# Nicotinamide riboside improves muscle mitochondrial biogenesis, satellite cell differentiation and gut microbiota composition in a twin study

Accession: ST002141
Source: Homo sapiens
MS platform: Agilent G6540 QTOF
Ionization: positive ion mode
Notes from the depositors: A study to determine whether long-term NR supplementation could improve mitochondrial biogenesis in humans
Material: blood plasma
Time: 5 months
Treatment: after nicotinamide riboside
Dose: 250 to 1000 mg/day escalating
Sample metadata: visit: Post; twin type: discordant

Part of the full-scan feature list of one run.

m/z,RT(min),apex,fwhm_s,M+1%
128.082,1.29,1.0e3,4,-
1105.567,1.29,1.0e3,2,-
598.387,1.29,9.3e2,4,-
365.343,1.29,6.8e2,13,-
1140.541,1.29,5.0e2,3,-
595.257,1.30,2.1e3,4,-
585.229,1.30,2.1e3,4,-
596.262,1.30,2.0e3,4,34
590.454,1.30,1.2e3,3,43
574.318,1.30,1.0e3,3,-
226.183,1.30,8.9e2,4,-
679.512,1.30,6.5e2,9,-
708.497,1.30,5.2e2,7,-
90.935,1.30,4.6e2,14,-
185.077,1.31,1.5e3,3,-
1013.654,1.31,1.5e3,2,40
1080.561,1.31,1.4e3,2,90
312.323,1.31,9.5e2,4,-
378.327,1.31,7.9e2,9,-
333.300,1.31,6.8e2,17,-
381.340,1.31,5.7e2,28,-
781.554,1.31,5.4e2,9,-
590.323,1.32,1.7e3,2,-
989.655,1.32,1.0e3,2,50
606.294,1.32,9.2e2,3,-
1128.558,1.32,4.9e2,4,101
691.541,1.32,4.5e2,4,-
153.139,1.32,4.3e2,6,-
1111.672,1.33,2.1e3,3,63
566.321,1.33,1.8e3,3,-
582.294,1.33,1.4e3,4,-
167.093,1.33,1.0e3,2,-
590.380,1.33,8.2e2,3,-
1061.652,1.33,6.1e2,4,-
1113.685,1.34,1.8e3,3,-
527.434,1.34,1.7e3,34,-
776.512,1.34,1.1e3,2,44
643.253,1.34,6.7e2,2,-
234.221,1.34,5.1e2,9,-
1156.588,1.34,4.0e2,4,-
562.326,1.35,2.0e3,6,-
136.048,1.35,1.5e3,4,-
59.060,1.35,1.0e3,6,-
152.022,1.35,8.6e2,4,-
172.119,1.35,5.3e2,4,-
691.349,1.36,9.2e2,3,-
1100.643,1.36,7.5e2,4,77
72.045,1.36,7.0e2,5,-
1072.729,1.36,5.9e2,4,-
327.051,1.36,5.8e2,3,-
430.080,1.36,5.3e2,2,-
728.320,1.36,4.5e2,2,-
1120.613,1.36,4.5e2,3,-
422.351,1.36,4.2e2,6,-
506.361,1.37,1.8e3,4,26
627.469,1.37,8.8e2,4,-
1073.177,1.37,7.2e2,2,-
689.334,1.37,6.8e2,4,-
175.989,1.37,6.6e2,4,-
251.184,1.37,6.3e2,20,-
690.339,1.37,5.2e2,2,-
148.112,1.37,4.7e2,15,-
1567.063,1.38,1.4e3,3,70
672.290,1.38,1.2e3,4,-
536.404,1.38,1.2e3,3,-
623.287,1.38,1.0e3,5,-
1098.634,1.38,9.6e2,2,-
151.062,1.38,9.4e2,2,-
339.289,1.38,6.1e2,3,-
725.313,1.38,5.9e2,3,-
672.523,1.38,4.1e2,13,-
621.273,1.39,1.6e3,4,-
810.997,1.39,1.5e3,2,-
396.162,1.39,1.4e3,3,-
549.317,1.39,1.3e3,2,57
576.277,1.39,1.2e3,2,-
1096.617,1.39,1.2e3,2,64
217.015,1.39,1.2e3,7,-
1565.050,1.39,9.6e2,3,-
1134.604,1.39,9.2e2,3,98
534.351,1.39,8.6e2,4,-
550.326,1.39,7.1e2,3,-
610.371,1.39,7.0e2,4,-
239.152,1.39,5.0e2,7,-
231.147,1.39,4.0e2,4,-
1587.031,1.39,4.0e2,2,111
809.988,1.40,1.4e3,2,-
1132.593,1.40,1.1e3,3,-
171.150,1.40,9.7e2,3,-
809.488,1.40,8.8e2,2,-
611.242,1.40,8.7e2,3,-
283.105,1.40,7.4e2,4,-
219.013,1.40,5.9e2,7,-
619.257,1.41,2.0e3,3,22
682.328,1.41,1.4e3,3,-
330.230,1.41,1.2e3,5,-
1094.605,1.41,1.1e3,2,-
1563.035,1.41,1.0e3,2,-
271.165,1.41,8.3e2,4,-
548.813,1.41,7.7e2,2,-
534.389,1.41,6.3e2,4,-
609.229,1.41,5.6e2,2,-
532.337,1.41,4.4e2,6,-
987.640,1.42,1.6e3,3,-
807.468,1.42,1.3e3,3,90
1561.010,1.42,1.0e3,2,-
623.439,1.42,9.9e2,3,-
547.805,1.42,9.8e2,2,-
584.263,1.42,9.6e2,2,-
574.259,1.42,8.8e2,2,-
1093.590,1.42,8.4e2,3,-
1129.573,1.42,8.0e2,2,-
337.274,1.42,7.4e2,4,-
1057.146,1.42,6.4e2,3,-
1109.630,1.42,5.7e2,7,-
283.175,1.42,4.8e2,10,-
494.808,1.42,4.8e2,13,-
1055.133,1.43,1.5e3,2,127
1028.692,1.43,1.4e3,3,-
1558.998,1.43,1.3e3,2,-
1068.585,1.43,1.2e3,4,98
963.637,1.43,1.2e3,2,51
1053.626,1.43,8.6e2,3,-
810.597,1.43,8.2e2,14,45
1302.297,1.43,5.9e2,2,-
1278.904,1.43,3.9e2,4,103
1042.129,1.44,2.1e3,4,-
599.439,1.44,2.0e3,4,-
1532.981,1.44,1.0e3,2,-
1563.911,1.44,6.6e2,2,69
313.274,1.45,1.6e3,4,-
1278.299,1.45,1.4e3,2,86
554.391,1.45,7.2e2,4,-
257.113,1.45,7.1e2,4,-
1540.918,1.45,7.0e2,4,64
1525.965,1.45,6.9e2,2,-
1033.137,1.45,6.7e2,3,-
1253.898,1.45,5.4e2,6,82
862.621,1.45,5.4e2,3,-
1023.646,1.45,4.1e2,4,-
1029.627,1.46,2.1e3,3,117
1266.296,1.46,1.6e3,3,78
104.107,1.46,1.3e3,5,-
1508.983,1.46,1.3e3,4,91
255.146,1.46,1.2e3,5,-
1146.612,1.46,6.8e2,2,-
1576.896,1.47,9.9e2,3,77
186.124,1.47,7.7e2,6,-
1484.986,1.47,4.7e2,2,-
515.316,1.47,4.7e2,4,-
1436.814,1.47,4.2e2,2,-
506.324,1.48,9.6e2,4,-
163.124,1.48,7.6e2,3,-
1083.566,1.48,7.3e2,4,-
498.193,1.48,5.8e2,5,-
1035.637,1.48,4.9e2,4,-
318.225,1.48,4.3e2,5,-
585.227,1.49,1.9e3,4,-
208.134,1.49,1.3e3,3,-
1011.637,1.49,1.3e3,4,45
586.236,1.49,1.2e3,4,-
769.961,1.49,1.2e3,4,137
988.644,1.49,1.1e3,4,-
1001.664,1.49,9.8e2,2,53
480.338,1.49,9.7e2,10,-
532.279,1.49,9.4e2,4,-
587.231,1.49,9.3e2,3,-
588.230,1.49,7.5e2,3,-
1106.570,1.49,6.0e2,3,-
476.314,1.49,5.7e2,3,-
540.305,1.49,5.0e2,5,-
574.318,1.51,1.2e3,4,-
506.359,1.51,1.1e3,4,-
975.645,1.51,9.6e2,2,-
226.183,1.51,6.8e2,4,-
276.196,1.52,1.2e3,18,-
453.398,1.52,9.9e2,39,-
1124.508,1.52,8.7e2,2,97
363.311,1.52,8.6e2,7,-
1127.513,1.52,7.5e2,3,-
504.305,1.52,6.9e2,4,-
640.317,1.52,6.5e2,3,39
330.227,1.52,5.7e2,3,-
203.064,1.52,5.6e2,15,-
266.224,1.52,4.5e2,6,-
384.773,1.52,4.2e2,7,-
243.207,1.52,4.0e2,2,-
630.183,1.53,1.9e3,4,58
492.308,1.53,1.8e3,5,-
244.191,1.53,1.5e3,9,-
285.298,1.53,7.6e2,4,-
1206.430,1.53,5.5e2,3,-
834.595,1.53,5.2e2,3,-
150.128,1.53,5.0e2,20,-
656.186,1.53,4.8e2,4,-
351.330,1.53,4.4e2,8,-
155.117,1.53,4.1e2,20,-
159.027,1.54,1.4e3,2,-
268.153,1.54,1.1e3,4,-
711.098,1.54,1.1e3,3,42
